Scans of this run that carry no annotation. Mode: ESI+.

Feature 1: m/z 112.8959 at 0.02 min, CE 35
52.2635  13
56.6865  12
61.7517  10
62.4546  10
64.6883  10
79.4635  10
84.0809  15
91.6848  11
97.8334  11
98.5006  11
109.6446  11
112.8962  100

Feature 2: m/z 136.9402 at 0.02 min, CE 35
55.0761  43
64.9170  48
81.0702  100
95.0858  59
98.8646  48
108.0116  40

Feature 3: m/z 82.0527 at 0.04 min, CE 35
81.0531  100
81.8585  29

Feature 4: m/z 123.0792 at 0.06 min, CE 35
77.9894  26
80.0497  75
82.0528  100
96.0448  31

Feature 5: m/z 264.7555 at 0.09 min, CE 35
85.0740  9
112.8962  84
114.8935  100
116.8912  16

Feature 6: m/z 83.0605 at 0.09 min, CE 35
50.1965  51
57.2129  46
73.0237  49
83.0609  100

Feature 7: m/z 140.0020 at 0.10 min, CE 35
62.1413  34
65.6055  36
65.9078  39
69.0338  100
71.8441  39
127.6953  35

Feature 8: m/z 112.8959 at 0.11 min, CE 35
96.1292  12
110.0220  12
112.8962  100

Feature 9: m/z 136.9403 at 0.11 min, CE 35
79.0544  62
79.9867  57
81.0703  100
111.9092  60

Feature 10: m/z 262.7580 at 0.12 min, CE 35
59.0494  6
60.0526  4
112.8962  100
114.8934  42

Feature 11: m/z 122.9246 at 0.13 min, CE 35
58.0433  26
80.0496  97
82.0528  100

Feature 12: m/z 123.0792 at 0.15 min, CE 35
56.9650  36
57.0603  26
80.0497  100
82.0528  94

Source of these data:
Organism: Vibrio cholerae
Acquired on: Thermo Fusion Orbitrap
Sample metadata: material: bacterial cells; method: hilic pos; genotype: wild type; strain: N16961 background; sample source: Bacterial origin
Title: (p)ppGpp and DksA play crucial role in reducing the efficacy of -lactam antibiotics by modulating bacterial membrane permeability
